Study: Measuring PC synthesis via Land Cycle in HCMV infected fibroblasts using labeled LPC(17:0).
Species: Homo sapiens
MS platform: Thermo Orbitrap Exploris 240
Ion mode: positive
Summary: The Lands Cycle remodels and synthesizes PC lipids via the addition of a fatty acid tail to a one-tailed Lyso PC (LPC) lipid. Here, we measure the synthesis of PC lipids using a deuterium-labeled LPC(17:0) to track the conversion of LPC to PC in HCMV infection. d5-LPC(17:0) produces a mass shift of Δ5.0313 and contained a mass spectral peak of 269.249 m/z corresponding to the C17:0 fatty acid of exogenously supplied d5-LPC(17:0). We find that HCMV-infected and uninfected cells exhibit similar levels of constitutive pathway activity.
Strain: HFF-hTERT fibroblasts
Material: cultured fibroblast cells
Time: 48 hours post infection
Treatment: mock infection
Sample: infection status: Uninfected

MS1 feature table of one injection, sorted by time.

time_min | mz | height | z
6.09 | 773.551 | 6.6e4 | -
6.09 | 255.288 | 5.2e4 | -
6.10 | 1167.735 | 5.9e5 | 1
6.10 | 425.362 | 4.6e5 | 1
6.10 | 1189.717 | 2.8e5 | 1
6.10 | 640.551 | 2.2e5 | -
6.10 | 585.483 | 1.6e5 | 1
6.10 | 606.449 | 8.6e4 | -
6.10 | 752.587 | 8.4e4 | -
6.10 | 606.353 | 7.8e4 | -
6.10 | 1211.699 | 6.7e4 | -
6.10 | 514.387 | 6.6e4 | -
6.10 | 798.562 | 6.4e4 | -
6.10 | 801.582 | 5.6e4 | -
6.11 | 490.410 | 1.5e5 | 1
6.11 | 650.475 | 1.3e5 | 1
6.11 | 673.527 | 1.3e5 | 1
6.11 | 791.480 | 6.0e4 | 1
6.11 | 574.504 | 5.8e4 | -
6.11 | 746.569 | 5.3e4 | -
6.13 | 812.541 | 1.1e5 | -
6.13 | 764.543 | 9.3e4 | 1
6.13 | 786.564 | 6.6e4 | -
6.13 | 818.590 | 6.1e4 | -
6.14 | 790.595 | 2.6e5 | 1
6.14 | 769.498 | 1.9e5 | 1
6.14 | 719.569 | 1.5e5 | 1
6.14 | 371.101 | 9.7e4 | -
6.14 | 399.264 | 6.1e4 | -
6.16 | 795.626 | 7.2e4 | 1
6.17 | 934.639 | 2.2e5 | 1
6.17 | 661.528 | 8.0e4 | 1
6.17 | 297.290 | 5.2e4 | -
6.18 | 1227.757 | 2.9e5 | 1
6.18 | 1249.739 | 2.3e5 | 1
6.18 | 326.342 | 6.8e4 | -
6.18 | 708.562 | 6.2e4 | -
6.20 | 1169.751 | 4.2e5 | 1
6.20 | 1191.733 | 2.8e5 | 1
6.20 | 532.436 | 7.1e4 | -
6.21 | 520.436 | 5.7e5 | 1
6.21 | 838.558 | 4.5e5 | 1
6.21 | 850.250 | 4.4e5 | 1
6.21 | 462.415 | 3.8e5 | 1
6.21 | 774.564 | 2.4e5 | 1
6.21 | 599.428 | 2.0e5 | 1
6.21 | 865.495 | 1.4e5 | 1
6.21 | 679.598 | 1.1e5 | 1
6.21 | 397.383 | 1.0e5 | -
6.21 | 385.274 | 8.5e4 | -
6.21 | 594.473 | 7.4e4 | -
6.21 | 227.200 | 5.1e4 | -
6.22 | 843.514 | 3.7e5 | 1
6.22 | 821.532 | 1.6e5 | 1
6.22 | 506.420 | 1.4e5 | 1
6.22 | 478.410 | 1.1e5 | 1
6.22 | 544.457 | 8.4e4 | 1
6.24 | 441.298 | 4.8e5 | -
6.24 | 268.300 | 1.2e5 | -
6.24 | 226.253 | 8.8e4 | -
6.24 | 711.570 | 6.1e4 | -
6.24 | 817.496 | 5.7e4 | -
6.25 | 507.366 | 4.1e5 | -
6.25 | 676.491 | 3.1e5 | 1
6.25 | 1040.672 | 2.1e5 | 1
6.25 | 790.559 | 1.2e5 | 1
6.25 | 1203.733 | 1.1e5 | -
6.25 | 1062.654 | 1.1e5 | 1
6.25 | 795.514 | 1.0e5 | 1
6.27 | 341.269 | 2.3e5 | -
6.27 | 1181.751 | 1.8e5 | 1
6.27 | 721.585 | 9.0e4 | 1
6.27 | 357.300 | 8.0e4 | -
6.27 | 576.483 | 5.8e4 | -
6.28 | 783.514 | 4.2e5 | 1
6.28 | 761.532 | 1.5e5 | 1
6.28 | 325.274 | 1.4e5 | -
6.28 | 442.301 | 1.1e5 | -
6.28 | 716.229 | 1.1e5 | 1
6.28 | 506.405 | 8.4e4 | -
6.28 | 743.521 | 5.8e4 | -
6.28 | 803.521 | 5.4e4 | 1
6.28 | 497.345 | 5.4e4 | -
6.29 | 778.559 | 2.5e5 | 1
6.29 | 805.496 | 1.7e5 | 1
6.29 | 857.514 | 1.5e5 | 1
6.29 | 688.491 | 8.5e4 | -
6.29 | 831.514 | 7.7e4 | 1
6.29 | 421.329 | 6.1e4 | -
6.29 | 835.532 | 6.0e4 | 1
6.29 | 873.482 | 5.1e4 | -
6.31 | 664.491 | 2.6e5 | 1
6.31 | 852.559 | 1.3e5 | 1
6.31 | 826.558 | 1.1e5 | 1
6.31 | 717.554 | 9.7e4 | 1
6.31 | 581.454 | 5.8e4 | -
6.31 | 864.574 | 5.4e4 | -
6.31 | 493.386 | 5.1e4 | -
6.32 | 575.503 | 1.5e5 | 1
6.32 | 804.611 | 1.3e5 | 1
6.32 | 876.559 | 1.2e5 | 1
6.32 | 599.503 | 8.4e4 | -
6.32 | 888.558 | 7.9e4 | 1
6.32 | 893.514 | 7.8e4 | 1
6.32 | 879.496 | 5.0e4 | -
6.33 | 721.645 | 3.0e5 | 1
6.33 | 504.426 | 1.2e5 | -
6.33 | 881.514 | 1.1e5 | 1
6.33 | 800.579 | 1.1e5 | -
6.33 | 342.272 | 6.1e4 | -
6.33 | 523.339 | 6.0e4 | -
6.33 | 859.532 | 5.8e4 | -
6.33 | 588.510 | 5.5e4 | -
6.35 | 1090.666 | 1.6e5 | 1
6.35 | 788.579 | 1.4e5 | 1
6.35 | 1072.656 | 1.2e5 | 1
6.35 | 433.331 | 1.1e5 | 1
6.35 | 1006.665 | 1.1e5 | -
6.35 | 1050.673 | 9.2e4 | -
6.35 | 1114.647 | 8.6e4 | 1
6.35 | 1104.618 | 7.9e4 | -
6.35 | 1041.703 | 7.3e4 | -
6.35 | 1062.632 | 7.0e4 | -
6.35 | 520.509 | 5.0e4 | -
6.36 | 771.514 | 2.7e5 | 1
6.36 | 508.369 | 1.6e5 | -
6.36 | 1263.755 | 1.5e5 | 1
6.36 | 1241.773 | 1.3e5 | 1
6.36 | 1183.767 | 1.3e5 | 1
6.36 | 766.559 | 1.2e5 | 1
6.36 | 749.532 | 1.1e5 | 1
6.36 | 793.496 | 9.1e4 | 1
6.36 | 1205.749 | 8.8e4 | -
6.36 | 373.368 | 8.5e4 | -
6.36 | 534.452 | 8.0e4 | -
6.36 | 313.274 | 5.9e4 | -
6.38 | 395.350 | 1.6e5 | -
6.38 | 492.390 | 1.2e5 | -
6.38 | 816.574 | 8.5e4 | 1
6.38 | 864.558 | 7.0e4 | -
6.38 | 765.512 | 6.4e4 | -
6.38 | 455.313 | 6.1e4 | -
6.38 | 878.619 | 6.1e4 | -
6.38 | 573.492 | 6.1e4 | -
6.39 | 697.525 | 3.7e5 | 1
6.39 | 563.503 | 1.8e5 | 1
6.39 | 840.558 | 9.9e4 | 1
6.39 | 488.395 | 9.5e4 | -
6.39 | 823.532 | 7.0e4 | -
6.39 | 867.495 | 6.2e4 | -
6.39 | 869.514 | 5.7e4 | 1
6.39 | 927.577 | 5.3e4 | -
6.40 | 902.574 | 4.8e5 | 1
6.40 | 907.529 | 3.7e5 | 1
6.40 | 845.514 | 1.5e5 | 1
6.40 | 809.530 | 8.1e4 | 1
6.40 | 401.363 | 7.2e4 | -
6.40 | 804.574 | 6.6e4 | 1
6.40 | 704.513 | 6.0e4 | -
6.40 | 288.922 | 5.9e4 | -
6.42 | 625.519 | 2.5e5 | 1
6.42 | 885.548 | 1.8e5 | 1
6.42 | 929.511 | 1.5e5 | 1
6.42 | 793.611 | 8.7e4 | 1
6.42 | 362.339 | 6.2e4 | -
6.43 | 494.405 | 7.1e4 | -
6.44 | 339.289 | 4.7e5 | 1
6.44 | 775.548 | 2.9e5 | 1
6.44 | 421.365 | 1.3e5 | -
6.44 | 437.360 | 1.3e5 | -
6.44 | 578.499 | 1.2e5 | -
6.44 | 273.091 | 9.9e4 | -
6.44 | 415.378 | 8.4e4 | -
6.44 | 397.368 | 8.1e4 | -
6.44 | 887.498 | 6.8e4 | -
6.44 | 399.383 | 6.5e4 | -
6.44 | 626.215 | 6.2e4 | -
6.44 | 499.376 | 5.3e4 | -
6.46 | 792.574 | 5.3e5 | 1
6.46 | 702.506 | 4.3e5 | 1
6.46 | 819.511 | 3.0e5 | 1
6.46 | 757.537 | 1.3e5 | 1
6.46 | 840.574 | 5.8e4 | -
6.46 | 608.465 | 5.7e4 | -
6.47 | 871.529 | 3.4e5 | 1
6.47 | 589.519 | 3.2e5 | 1
6.47 | 849.547 | 1.5e5 | 1
6.47 | 738.564 | 7.8e4 | 1
6.47 | 467.493 | 5.5e4 | -
6.48 | 1048.674 | 4.7e5 | 1
6.48 | 866.574 | 3.1e5 | 1
6.48 | 919.531 | 1.7e5 | 1
6.48 | 637.519 | 1.2e5 | 1
6.48 | 893.511 | 1.2e5 | 1
6.48 | 700.489 | 9.0e4 | 1
6.48 | 734.496 | 6.9e4 | 1
6.48 | 388.355 | 6.2e4 | -
6.48 | 791.528 | 5.3e4 | -
6.48 | 704.568 | 5.1e4 | -
6.50 | 723.541 | 3.2e5 | 1
6.50 | 914.574 | 2.8e5 | 1
6.50 | 1265.770 | 1.4e5 | 1
6.50 | 1243.789 | 1.4e5 | 1
6.50 | 801.552 | 1.4e5 | 1
6.50 | 683.538 | 1.3e5 | 1
6.50 | 662.475 | 7.0e4 | -
6.50 | 928.590 | 6.7e4 | -
6.51 | 917.511 | 5.8e5 | 1
6.51 | 884.606 | 4.8e5 | 1
6.51 | 895.605 | 2.4e5 | 1
6.51 | 985.499 | 1.2e5 | -
6.51 | 618.550 | 1.1e5 | 1
6.51 | 695.538 | 1.0e5 | -
6.51 | 240.269 | 8.8e4 | -
6.51 | 974.668 | 8.2e4 | 1
6.51 | 590.499 | 8.0e4 | -
6.51 | 979.482 | 6.2e4 | -
6.51 | 634.480 | 6.0e4 | -
6.51 | 876.560 | 5.7e4 | -
6.51 | 842.590 | 5.3e4 | -
6.53 | 924.269 | 3.7e5 | 1
6.53 | 463.378 | 1.9e5 | 1
6.53 | 900.561 | 1.7e5 | 1
6.53 | 445.368 | 1.5e5 | -
6.53 | 640.587 | 1.1e5 | 1
6.53 | 780.538 | 6.2e4 | -
6.54 | 785.529 | 5.0e5 | 1
6.54 | 780.574 | 2.0e5 | 1
6.54 | 763.548 | 2.0e5 | 1
6.54 | 699.541 | 1.7e5 | 1
6.54 | 520.421 | 1.3e5 | -
6.54 | 806.553 | 1.0e5 | 1
6.54 | 604.515 | 9.8e4 | -
6.54 | 536.504 | 8.6e4 | -
6.54 | 1255.789 | 5.2e4 | -
6.55 | 327.289 | 1.5e5 | -
6.55 | 807.512 | 1.4e5 | 1
6.55 | 528.404 | 1.1e5 | -
6.55 | 745.537 | 9.8e4 | -
6.55 | 738.624 | 7.9e4 | 1
6.55 | 835.545 | 6.7e4 | -
6.57 | 859.529 | 5.0e5 | 1
6.57 | 854.574 | 4.7e5 | 1
6.57 | 837.547 | 3.1e5 | 1
6.57 | 823.545 | 1.6e5 | 1
6.57 | 973.499 | 9.0e4 | -
6.57 | 830.590 | 7.8e4 | 1
6.57 | 425.174 | 7.5e4 | -
6.57 | 801.563 | 6.4e4 | -
6.57 | 417.253 | 5.6e4 | -
6.57 | 582.550 | 5.1e4 | -
6.58 | 861.548 | 4.1e5 | 1
6.58 | 905.511 | 2.8e5 | 1
6.58 | 548.504 | 2.4e5 | -
6.58 | 881.511 | 1.9e5 | 1
6.58 | 401.279 | 1.8e5 | -
6.58 | 469.365 | 1.7e5 | 1
6.58 | 818.590 | 1.3e5 | 1
6.58 | 403.276 | 8.7e4 | -
6.59 | 916.589 | 3.8e5 | 1
6.59 | 921.545 | 2.8e5 | 1
6.59 | 639.534 | 1.8e5 | 1
6.59 | 480.418 | 9.4e4 | -
6.59 | 943.527 | 7.7e4 | 1
6.59 | 378.313 | 6.9e4 | -
6.59 | 732.554 | 5.6e4 | -
6.61 | 562.519 | 2.2e5 | 1
6.61 | 762.564 | 1.3e5 | -
6.61 | 741.551 | 9.6e4 | 1
6.61 | 865.569 | 6.5e4 | -
6.61 | 467.262 | 5.6e4 | -
6.61 | 610.576 | 5.3e4 | -
6.61 | 469.329 | 5.1e4 | -
6.62 | 711.541 | 2.8e5 | 1
6.62 | 512.504 | 1.6e5 | 1
6.62 | 738.549 | 1.0e5 | -
6.62 | 506.405 | 7.1e4 | -
6.62 | 792.475 | 6.4e4 | -
6.62 | 765.581 | 5.3e4 | -
6.64 | 748.511 | 3.0e5 | 1
6.64 | 780.515 | 6.4e4 | -
6.65 | 811.545 | 1.5e5 | -
6.65 | 773.529 | 1.4e5 | -
6.65 | 790.247 | 1.2e5 | -
6.65 | 806.590 | 1.1e5 | 1
6.65 | 841.569 | 8.8e4 | 1
6.65 | 803.598 | 8.0e4 | -
6.65 | 420.219 | 6.0e4 | -
6.65 | 794.491 | 5.5e4 | -
6.65 | 529.408 | 5.4e4 | -
6.65 | 833.527 | 5.3e4 | -
6.66 | 863.563 | 3.0e5 | 1
6.66 | 638.655 | 2.8e5 | 1
6.66 | 907.527 | 2.6e5 | 1
6.66 | 373.044 | 2.4e5 | -
6.66 | 357.013 | 2.1e5 | -
6.66 | 753.543 | 1.3e5 | -
6.66 | 342.997 | 1.1e5 | -
6.66 | 354.373 | 9.0e4 | -
6.66 | 864.639 | 8.7e4 | -
6.66 | 559.517 | 8.1e4 | -
6.66 | 424.218 | 6.5e4 | -
6.66 | 975.514 | 5.7e4 | -
6.68 | 360.028 | 5.5e5 | -
6.68 | 709.553 | 5.2e5 | -
6.68 | 726.504 | 2.5e5 | 1
6.68 | 324.986 | 1.9e5 | -
6.68 | 401.075 | 1.2e5 | -
6.68 | 1235.799 | 1.2e5 | 1
6.68 | 565.519 | 9.6e4 | -
6.68 | 225.043 | 9.0e4 | -
6.68 | 847.529 | 8.5e4 | -
6.68 | 799.558 | 8.1e4 | -
6.68 | 764.579 | 7.1e4 | -
6.68 | 786.600 | 6.2e4 | -
6.68 | 734.556 | 5.6e4 | -
6.68 | 382.171 | 5.6e4 | -
6.69 | 928.589 | 2.9e5 | 1
6.69 | 770.493 | 1.7e5 | -
6.69 | 933.546 | 1.5e5 | 1
6.69 | 612.180 | 1.3e5 | -
6.69 | 427.295 | 1.3e5 | -
6.69 | 651.534 | 1.2e5 | 1
6.69 | 1106.697 | 1.0e5 | -
6.69 | 771.514 | 9.6e4 | -
6.69 | 1088.687 | 8.6e4 | -
6.69 | 760.512 | 7.6e4 | -
6.69 | 866.490 | 5.8e4 | -
6.69 | 689.494 | 5.6e4 | -
6.70 | 553.389 | 4.5e5 | 1
6.70 | 447.347 | 2.3e5 | 1
6.70 | 442.228 | 1.7e5 | -
6.70 | 844.508 | 1.5e5 | 1
6.70 | 404.329 | 1.4e5 | -
6.70 | 508.421 | 7.7e4 | -
6.70 | 506.442 | 7.7e4 | -
6.70 | 774.504 | 7.5e4 | -
6.70 | 814.595 | 5.5e4 | -
6.72 | 737.556 | 3.7e5 | 1
6.72 | 721.460 | 2.5e5 | 1
6.72 | 988.683 | 1.7e5 | 1
6.72 | 422.340 | 1.4e5 | -
6.72 | 506.433 | 1.2e5 | -
6.72 | 419.262 | 1.0e5 | -
6.72 | 914.577 | 9.1e4 | -
6.73 | 697.553 | 3.9e5 | -
6.73 | 676.491 | 2.0e5 | 1
6.73 | 710.557 | 1.9e5 | -
6.73 | 810.525 | 1.9e5 | -
6.73 | 876.639 | 1.8e5 | 1
6.73 | 999.514 | 1.6e5 | 1
6.73 | 750.505 | 1.4e5 | 1
6.73 | 768.514 | 1.3e5 | -
6.73 | 638.499 | 9.8e4 | -
6.73 | 925.513 | 8.3e4 | -
6.75 | 721.585 | 3.0e5 | 1
6.75 | 381.167 | 2.1e5 | -
6.75 | 573.492 | 2.1e5 | -
6.75 | 762.505 | 1.7e5 | -
6.75 | 809.572 | 1.6e5 | -
6.75 | 802.595 | 1.5e5 | -
6.75 | 763.558 | 1.5e5 | -
6.75 | 820.569 | 1.1e5 | -
6.76 | 1074.690 | 3.3e5 | 1
6.76 | 612.519 | 2.7e5 | -
6.76 | 829.570 | 2.2e5 | -
6.76 | 750.563 | 2.0e5 | -
6.76 | 734.569 | 7.3e4 | -
6.76 | 698.472 | 7.3e4 | -
6.77 | 700.572 | 5.7e5 | 1
6.77 | 341.268 | 3.1e5 | -
6.77 | 682.561 | 3.0e5 | -
6.77 | 902.578 | 1.6e5 | 1
6.77 | 698.557 | 1.6e5 | -
6.77 | 779.558 | 1.2e5 | -
6.77 | 536.165 | 1.0e5 | -
6.79 | 513.415 | 1.9e5 | -
6.79 | 976.683 | 1.7e5 | -
6.79 | 620.566 | 1.6e5 | -
6.79 | 804.514 | 1.4e5 | -
6.79 | 987.514 | 1.4e5 | -
6.79 | 676.527 | 1.4e5 | -
6.79 | 687.200 | 1.3e5 | -
6.79 | 377.196 | 6.3e4 | -
6.80 | 895.527 | 3.9e5 | -
6.80 | 930.605 | 3.1e5 | 1
6.80 | 1261.814 | 2.2e5 | 1
6.80 | 823.042 | 2.0e5 | -
6.80 | 557.452 | 1.8e5 | -
6.80 | 790.595 | 1.3e5 | -
6.80 | 782.532 | 1.2e5 | -
6.80 | 427.173 | 9.1e4 | -
6.80 | 923.501 | 8.6e4 | -
6.81 | 729.570 | 6.2e5 | 1
6.81 | 783.514 | 3.8e5 | -
6.81 | 741.530 | 3.7e5 | -
6.81 | 787.526 | 3.2e5 | 1
6.81 | 726.058 | 2.8e5 | -
6.81 | 804.552 | 2.7e5 | 1
6.81 | 768.563 | 2.4e5 | -
